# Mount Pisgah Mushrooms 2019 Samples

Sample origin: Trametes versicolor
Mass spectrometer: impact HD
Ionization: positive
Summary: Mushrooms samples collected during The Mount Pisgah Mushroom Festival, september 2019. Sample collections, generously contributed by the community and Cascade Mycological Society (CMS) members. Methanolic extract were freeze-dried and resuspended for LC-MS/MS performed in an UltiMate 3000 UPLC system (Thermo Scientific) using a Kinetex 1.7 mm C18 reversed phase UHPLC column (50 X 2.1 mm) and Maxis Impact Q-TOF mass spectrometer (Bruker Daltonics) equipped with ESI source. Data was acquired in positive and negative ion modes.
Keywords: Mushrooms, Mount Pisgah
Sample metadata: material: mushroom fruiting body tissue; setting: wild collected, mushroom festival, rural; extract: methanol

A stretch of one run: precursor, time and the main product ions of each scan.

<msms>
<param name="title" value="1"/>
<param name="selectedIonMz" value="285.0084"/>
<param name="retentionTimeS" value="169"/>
<productMz>108.0182 155.9902 92.0217 129.9927 110.0344 127.0083 93.0241 156.9924 109.0229</productMz>
<relInt>100 95 68 9 6 4 4 3 3</relInt>
</msms>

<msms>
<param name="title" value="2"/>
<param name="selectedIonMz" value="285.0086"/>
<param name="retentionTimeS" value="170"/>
<productMz>108.0184 92.0215 155.9897 127.0089 80.0204 129.9922 156.9933 186.0851 131.9913 65.0072 93.0244 110.0330 131.0618 144.0795</productMz>
<relInt>100 71 70 11 7 7 6 6 5 5 5 4 4 3</relInt>
</msms>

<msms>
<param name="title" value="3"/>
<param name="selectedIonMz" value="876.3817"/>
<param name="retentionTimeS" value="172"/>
<productMz>614.2241 876.3787 615.2288 560.2095 343.0867 525.1692 612.2202 326.0804 600.2128 561.2250 586.2273 628.2047 327.0838 254.0652 132.9612 587.2313 874.3890 528.1893</productMz>
<relInt>100 55 34 15 8 7 7 6 6 6 5 5 4 4 4 4 4 4</relInt>
</msms>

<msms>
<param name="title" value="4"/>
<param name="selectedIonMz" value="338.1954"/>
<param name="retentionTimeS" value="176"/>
<productMz>338.1950 132.0572 192.0832 120.0562 178.0678 180.0839 193.0863 144.0761 105.0429 130.0401 263.0726 159.0566 137.0189 277.1392 235.0646 177.0859 227.0906 86.0656</productMz>
<relInt>100 59 42 11 7 6 5 5 5 4 4 4 4 4 4 4 3 3</relInt>
</msms>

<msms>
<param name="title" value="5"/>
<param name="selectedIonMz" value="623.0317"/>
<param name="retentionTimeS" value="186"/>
<productMz>623.0322 540.0044 477.9860 558.0152 393.9632 475.9879 455.9812 415.9660 413.9703 331.9443 541.0046 351.9508 373.9578 353.9480</productMz>
<relInt>100 82 30 27 18 18 17 12 12 10 9 6 5 4</relInt>
</msms>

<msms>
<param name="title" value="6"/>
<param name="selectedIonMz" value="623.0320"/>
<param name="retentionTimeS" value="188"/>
<productMz>623.0310 540.0032 477.9854 558.0142 475.9891 455.9829 393.9644 415.9666 413.9714 331.9442 541.0063 289.9306 351.9518 457.9784</productMz>
<relInt>100 91 29 27 19 17 16 15 13 10 9 7 6 6</relInt>
</msms>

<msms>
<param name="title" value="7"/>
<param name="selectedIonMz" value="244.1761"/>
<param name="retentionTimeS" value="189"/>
<productMz>198.1672 142.0999 156.1174 86.0677 199.1701 180.1542 138.1012 145.0791 170.1741 124.0867 81.0403 107.0209 128.1202 95.0592 121.0764 135.0917 131.0627</productMz>
<relInt>100 29 24 10 9 8 6 6 4 4 4 4 4 3 3 3 3</relInt>
</msms>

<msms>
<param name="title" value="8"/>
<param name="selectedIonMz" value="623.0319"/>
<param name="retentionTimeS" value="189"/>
<productMz>623.0316 540.0037 477.9857 558.0154 475.9898 393.9636 455.9825 415.9669 413.9710 541.0069 331.9452 351.9502 289.9328 457.9793 333.9404 373.9588 291.9274 559.0162</productMz>
<relInt>100 89 39 31 22 21 17 13 11 11 11 7 6 6 4 4 4 4</relInt>
</msms>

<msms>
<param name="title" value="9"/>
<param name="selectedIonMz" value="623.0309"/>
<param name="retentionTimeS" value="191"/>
<productMz>623.0316 540.0042 477.9852 558.0154 393.9644 475.9889 455.9818 413.9705 541.0061 415.9678 331.9429 351.9519 289.9311 457.9791 333.9392 269.9236 329.9494 478.9849</productMz>
<relInt>100 88 32 26 19 19 16 12 11 11 10 7 6 5 4 4 4 4</relInt>
</msms>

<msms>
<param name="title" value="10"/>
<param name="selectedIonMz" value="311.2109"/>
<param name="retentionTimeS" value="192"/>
<productMz>105.0075 145.0058 309.1543 117.0080 89.0107 191.0690 107.0585 81.0402 119.0619 91.0257 106.0109 77.0085 109.0744 95.0580 131.0626 111.0545 83.0577 175.0175</productMz>
<relInt>100 35 22 15 13 10 10 9 7 6 6 5 5 4 4 4 4 4</relInt>
</msms>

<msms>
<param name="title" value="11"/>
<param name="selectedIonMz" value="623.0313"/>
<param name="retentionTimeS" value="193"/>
<productMz>623.0312 540.0033 558.0144 477.9853 393.9632 475.9907 455.9821 415.9660 413.9711 541.0068 331.9454 289.9305 351.9521 395.9584 457.9771 373.9571</productMz>
<relInt>100 80 27 27 16 15 12 11 10 7 6 6 5 4 4 4</relInt>
</msms>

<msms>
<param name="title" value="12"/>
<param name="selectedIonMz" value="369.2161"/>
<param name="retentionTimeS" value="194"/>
<productMz>369.2176 367.2014 280.0479 309.0314 351.2021 247.9202 281.0326 233.0605 129.0485 99.9681 135.0564 349.1929 180.0449 208.1107 253.0344 145.0666 225.0625 169.0788</productMz>
<relInt>100 37 13 11 7 7 6 5 5 5 4 4 4 4 4 4 4 4</relInt>
</msms>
